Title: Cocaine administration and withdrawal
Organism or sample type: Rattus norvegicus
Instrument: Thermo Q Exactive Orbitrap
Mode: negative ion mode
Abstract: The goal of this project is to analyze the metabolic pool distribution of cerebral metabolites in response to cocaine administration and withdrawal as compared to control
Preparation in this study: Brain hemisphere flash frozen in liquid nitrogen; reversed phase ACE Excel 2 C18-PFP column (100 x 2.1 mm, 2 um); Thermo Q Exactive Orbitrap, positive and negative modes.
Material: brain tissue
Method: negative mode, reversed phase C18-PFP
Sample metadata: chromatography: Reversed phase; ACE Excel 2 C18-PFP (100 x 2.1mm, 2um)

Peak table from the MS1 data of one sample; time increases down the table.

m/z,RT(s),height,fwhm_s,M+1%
322.1,40,4.0e4,3,-
179.0,40,1.8e6,2,8
186.0,40,7.7e5,2,8
366.0,40,4.1e5,2,20
359.0,40,3.6e5,2,16
119.0,40,2.4e5,2,-
185.1,40,2.4e5,2,-
325.1,40,1.8e5,3,27
161.0,40,1.6e5,3,-
101.0,40,1.4e5,2,-
113.0,40,1.3e5,2,8
396.9,40,9.3e4,2,35
143.0,40,8.1e4,2,-
372.1,40,6.9e4,4,-
250.2,40,6.7e4,2,-
260.9,40,6.1e4,3,24
93.0,40,5.9e4,2,-
278.9,40,5.6e4,3,-
388.1,40,5.5e4,4,-
105.0,40,5.0e4,2,-
381.0,40,4.9e4,2,-
403.0,40,4.8e4,3,-
429.8,40,4.5e4,3,-
262.9,40,4.2e4,2,-
374.1,40,4.1e4,4,-
339.8,40,4.0e4,2,-
149.0,40,3.8e4,4,-
164.0,41,1.7e5,2,-
344.1,41,1.6e5,2,29
87.0,41,1.0e5,2,-
365.1,41,1.0e5,2,-
351.1,41,9.0e4,2,-
343.2,41,4.2e4,2,-
308.1,41,1.3e5,2,-
376.0,41,1.0e5,2,-
315.1,41,8.9e4,2,23
353.1,41,6.1e4,2,-
385.0,41,5.7e4,2,-
354.0,41,4.5e4,2,-
155.0,42,7.7e5,2,8
128.0,42,3.7e5,2,-
173.1,42,2.6e5,5,13
373.0,42,1.7e5,4,-
165.1,42,7.7e4,2,-
379.0,42,4.7e4,2,-
357.0,42,1.7e5,1,-
515.1,42,4.5e4,4,-
167.0,42,4.6e6,2,7
335.0,42,1.0e6,2,14
708.9,42,4.4e4,2,-
947.9,42,3.9e4,3,-
135.0,43,2.4e5,3,4
321.9,43,5.1e4,2,-
780.1,43,4.2e4,2,-
91.0,43,2.4e6,3,4
154.0,43,6.9e5,4,-
509.0,43,1.3e5,3,23
496.1,43,7.9e4,3,20
612.0,43,7.1e4,3,32
438.0,43,6.5e4,2,20
323.1,43,5.5e4,3,-
883.2,43,4.2e4,2,-
183.1,43,3.9e4,2,-
341.0,44,2.8e5,3,14
114.0,44,5.4e5,2,6
129.0,44,5.6e4,3,-
375.0,44,1.3e5,3,-
166.0,45,7.6e4,2,-
158.0,45,7.0e4,2,-
347.1,45,6.4e4,3,15
174.1,46,3.9e4,4,-
408.0,47,6.2e4,3,21
253.1,47,8.8e5,3,11
506.9,47,9.4e4,2,20
427.0,48,1.4e5,2,15
503.1,48,9.1e5,2,20
677.1,48,1.3e5,2,27
341.0,48,4.3e4,2,-
389.1,49,1.2e5,2,21
196.0,50,1.2e5,2,-
197.0,50,3.9e4,2,13
116.0,51,6.4e5,2,6
222.0,51,6.8e4,2,9
179.0,51,1.7e5,2,10
304.0,51,1.4e5,3,11
665.0,52,6.1e5,2,25
382.1,53,1.9e5,2,17
817.0,53,8.2e4,3,35
151.0,53,8.6e5,2,7
533.8,53,3.9e4,2,29
233.0,54,4.0e4,2,-
415.2,54,8.6e4,3,19
665.1,55,5.0e5,3,26
190.1,56,7.3e4,2,11
201.1,56,4.0e4,3,11
283.1,57,9.4e4,2,11
160.1,58,6.0e4,2,-
305.0,58,1.0e5,2,12
366.1,58,4.0e4,2,24
226.1,59,7.2e4,2,14
243.0,59,8.0e4,2,14
181.0,60,1.4e5,2,9
363.0,60,4.0e4,2,19
111.0,60,9.6e4,2,-
827.1,62,6.7e5,5,33
151.0,62,5.0e5,2,10
755.1,62,1.1e5,2,33
978.9,62,9.9e4,3,44
377.2,62,4.7e4,2,8
925.2,62,3.9e4,5,30
397.1,62,6.4e4,2,20
245.1,62,4.1e4,2,25
148.0,63,2.3e5,2,8
357.1,63,7.2e4,3,17
976.0,63,4.0e4,3,55
122.0,65,7.9e4,2,8
183.0,65,5.7e4,5,-
299.1,67,4.8e4,2,17
346.0,68,1.1e5,2,14
989.1,71,5.3e5,2,38
135.0,71,1.1e5,2,7
168.0,72,6.5e4,2,10
223.0,75,7.1e4,3,11
242.0,76,1.6e5,3,11
236.1,80,1.2e5,2,13
130.0,80,7.0e5,2,7
737.2,80,1.1e5,2,-
329.1,80,6.3e4,1,14
737.9,81,5.3e4,3,-
278.1,81,2.7e5,3,13
557.0,81,1.8e5,3,25
818.3,81,1.4e5,2,-
899.4,82,2.3e5,2,25
318.1,82,7.8e4,2,18
522.0,83,1.4e5,1,19
980.4,83,1.3e5,2,38
260.1,83,5.5e4,2,13
194.0,83,3.8e4,2,24
438.0,83,5.2e4,2,22
243.0,84,1.1e6,2,11
133.1,84,7.3e5,2,8
486.9,84,6.3e5,2,20
111.0,84,5.2e5,2,-
377.1,84,6.9e4,2,20
130.1,84,1.0e6,2,6
587.9,84,2.4e5,2,23
344.1,84,1.8e5,2,15
393.1,84,7.7e4,2,19
374.0,84,6.1e4,2,17
179.0,84,5.5e4,2,16
329.1,84,4.0e4,2,17
310.0,85,7.9e4,2,16
462.0,85,6.3e4,2,26
218.1,86,1.8e6,2,10
437.0,86,3.9e5,2,20
232.0,86,3.8e4,1,12
257.1,86,4.0e4,2,14
204.0,87,7.4e4,2,13
501.2,87,4.5e4,2,24
384.1,87,7.8e4,2,22
247.1,88,6.2e4,2,10
443.2,89,2.0e5,2,26
314.2,89,7.7e4,2,19
216.1,90,6.7e4,3,13
405.1,92,2.1e5,2,18
673.1,92,9.6e4,1,31
267.1,92,2.3e6,2,13
535.0,92,3.5e5,2,28
802.8,92,2.7e5,2,38
275.1,92,1.7e5,2,15
135.0,92,4.9e4,2,9
542.9,92,4.1e4,2,23
429.1,93,4.3e4,2,22
283.1,94,1.7e5,3,-
380.2,94,1.3e5,2,21
170.0,95,6.8e4,2,-
282.1,95,8.4e5,2,-
412.2,95,9.1e4,2,23
565.0,95,8.7e4,2,10
203.0,95,7.9e4,2,15
847.9,95,7.2e4,2,30
344.0,98,4.3e4,2,21
274.1,99,8.3e4,2,18
210.0,99,1.3e5,2,11
192.0,99,4.2e4,2,19
176.0,100,4.3e4,3,11
250.1,100,4.2e4,2,16
369.1,101,2.0e5,2,17
314.1,101,5.9e4,3,22
410.2,104,7.8e4,2,20
416.2,105,8.7e4,2,20
208.0,105,5.8e4,2,13
279.1,105,5.7e4,2,26
426.2,105,4.2e4,2,23
585.0,107,6.4e5,2,26
292.1,107,5.4e5,2,14
369.2,107,2.5e5,2,19
207.1,107,9.1e4,2,-
202.1,107,3.9e4,3,17
281.1,108,6.5e4,2,14
233.0,109,1.9e5,2,11
243.1,109,5.9e4,2,11
296.1,110,1.2e5,2,19
364.2,110,1.1e5,2,17
411.1,112,5.1e4,2,23
453.3,113,7.6e4,2,22
172.1,113,1.1e6,2,9
220.1,113,7.5e4,2,14
249.0,114,1.3e5,2,14
218.0,114,3.8e4,2,-
188.1,114,3.2e5,2,10
171.2,114,5.8e4,3,-
369.0,115,7.5e4,2,22
549.1,115,6.9e4,2,28
328.9,115,6.6e4,3,20
164.1,116,1.7e6,2,10
683.1,116,7.0e4,2,49
274.0,116,1.7e5,2,12
217.0,117,5.8e4,2,-
434.1,117,4.4e4,2,16
266.0,118,6.7e4,2,19
134.0,118,4.4e4,2,-
345.1,120,5.4e4,2,19
416.1,122,4.6e4,2,30
235.1,123,1.3e5,2,15
173.0,123,1.0e5,2,9
518.2,123,2.0e5,2,28
258.1,123,1.3e5,2,12
188.0,126,7.1e5,2,11
326.1,126,2.4e5,3,15
514.9,126,1.4e5,2,24
144.0,126,1.2e5,2,11
165.1,126,6.0e4,2,11
653.0,126,4.3e4,2,43
683.0,128,1.0e5,2,38
644.9,128,4.9e4,2,31
712.9,128,9.6e5,2,32
712.2,128,1.3e5,3,-
208.1,128,2.9e6,2,14
356.2,128,2.0e6,2,17
564.9,128,6.6e5,2,29
722.0,128,1.7e5,2,30
395.2,128,6.6e4,2,30
194.1,128,6.2e4,2,-
417.1,129,5.3e5,2,27
207.3,129,4.7e5,2,-
416.2,129,2.7e5,2,-
573.9,129,1.6e5,2,29
648.4,129,4.5e4,2,49
365.1,129,3.6e5,2,21
413.0,129,1.1e5,2,20
204.1,130,7.0e5,2,12
412.1,130,2.1e5,2,-
568.8,130,1.2e5,2,-
411.3,130,1.1e5,2,-
570.0,130,7.6e4,2,31
638.4,130,3.8e4,2,55
559.8,130,3.8e4,3,-
203.1,130,2.5e6,2,-
407.0,130,7.0e5,2,33
544.1,130,1.7e5,2,36
429.2,130,1.0e5,2,28
633.3,130,9.0e4,2,61
272.1,130,7.1e4,2,13
427.2,130,5.1e4,2,32
839.1,130,4.6e4,2,55
635.3,130,3.9e4,2,24
551.2,131,4.8e4,2,-
241.1,131,8.0e4,3,16
222.1,131,4.7e4,2,18
356.1,134,1.6e5,2,19
416.1,134,4.3e4,2,40
249.1,136,2.8e5,2,16
499.0,136,7.5e4,2,27
194.1,137,2.8e5,2,11
444.1,144,7.9e4,2,26
269.1,144,4.4e4,2,21
322.1,145,5.0e4,2,17
224.0,146,5.8e4,2,-
231.1,146,9.6e4,2,14
261.1,147,6.0e4,2,17
202.1,151,1.1e5,4,14
144.0,152,5.7e4,2,16
309.1,154,3.8e4,2,15
414.1,156,1.9e5,3,18
225.2,156,5.5e4,23,-
389.1,158,2.7e5,2,17
422.1,160,9.4e4,6,28
236.1,161,9.3e4,2,14
446.2,163,5.3e4,2,21
800.9,163,7.4e4,2,-
815.0,163,4.7e4,3,52
414.1,164,2.0e5,2,24
187.0,164,1.3e5,2,8
400.2,166,4.2e5,2,22
800.9,166,1.2e5,2,36
823.2,166,3.8e4,2,53
739.1,170,1.7e5,2,22
396.8,173,9.3e5,2,29
398.9,173,5.4e5,2,29
419.1,173,1.2e5,3,27
820.9,173,8.4e4,2,38
181.1,173,4.3e4,2,21
822.9,173,4.2e4,2,58
198.0,173,4.6e6,2,10
200.0,173,1.5e6,2,10
421.1,173,7.7e4,3,28
818.9,173,7.1e4,3,61
620.1,173,5.1e4,3,52
471.2,173,4.3e4,2,29
618.1,173,4.1e4,3,-
302.2,174,4.8e4,2,23
894.2,174,4.1e4,2,35
443.9,175,4.3e4,2,20
736.0,175,4.1e4,2,50
362.1,175,1.5e5,5,19
922.5,175,3.9e4,2,-
371.1,175,3.8e4,3,24
360.1,176,4.3e5,5,20
245.1,176,3.3e5,2,16
605.9,176,1.5e5,2,31
491.0,176,6.5e4,2,30
607.9,176,5.2e4,2,23
720.9,176,2.2e5,4,53
723.0,177,1.5e5,4,31
991.2,177,4.8e4,3,44
743.2,177,4.5e4,4,47
745.1,177,3.9e4,4,35
735.9,179,7.4e4,2,37
255.1,180,7.3e5,2,15
750.9,180,2.6e5,2,45
375.2,180,5.8e4,2,25
773.0,180,3.9e4,3,48
880.1,184,4.6e4,2,38
265.1,184,8.4e4,2,15
970.3,184,3.9e4,2,41
293.1,186,7.5e4,3,15
619.4,187,4.7e4,5,40
226.0,187,1.4e5,2,20
511.0,187,4.6e4,3,20
242.0,187,1.0e6,2,14
244.0,187,9.1e5,2,12
486.8,187,2.6e5,2,24
484.8,187,1.6e5,2,-
488.7,187,1.6e5,2,20
486.1,187,1.1e5,2,-
509.0,187,8.2e4,2,19
506.9,187,4.0e4,3,44
528.2,188,8.4e4,2,28
337.1,196,5.9e4,2,22
190.1,203,3.9e4,2,14
895.2,208,4.8e5,2,-
952.2,208,1.3e5,2,30
936.7,208,4.9e4,2,25
825.2,208,4.9e4,2,-
596.5,208,4.5e4,4,32
850.6,208,4.3e4,2,42
329.3,209,4.8e4,2,26
964.7,211,8.2e4,2,13
723.3,212,2.1e5,2,5
578.4,212,5.4e4,2,5
774.2,213,1.1e5,2,8
619.1,213,6.6e4,2,-
748.0,215,4.5e4,3,28
451.4,216,1.2e5,2,31
513.1,216,9.1e4,2,34
638.9,216,3.9e4,2,-
933.6,222,6.3e4,2,-
726.7,223,4.2e4,2,27
257.2,225,3.9e4,2,20
998.2,225,8.1e4,3,-
869.5,229,6.4e4,3,57
615.0,229,7.6e4,3,5
457.2,230,4.8e4,2,22
665.7,231,5.9e4,2,35
609.8,233,4.3e4,2,-
596.9,235,6.9e4,3,11
796.1,235,6.8e4,2,12
863.9,236,4.0e4,2,-
680.3,238,1.3e5,3,-
907.2,238,7.7e4,3,18
731.0,238,4.0e4,3,-
158.2,244,2.3e6,2,9
157.3,244,4.5e5,2,-
156.3,244,7.2e4,2,-
487.3,247,7.9e5,2,28
243.2,247,2.2e5,2,5
509.3,247,1.2e5,2,24
975.4,247,8.1e4,2,58
997.4,247,5.5e4,2,66
283.2,248,1.7e5,2,18
410.3,249,3.8e4,2,24
444.2,250,1.1e5,2,28
446.3,253,4.1e4,2,22
414.3,255,5.6e4,2,24
549.4,258,3.8e4,2,35
285.2,264,3.5e5,2,16
142.2,264,3.9e4,2,-
444.3,267,7.0e4,2,28
471.3,267,6.3e4,2,30
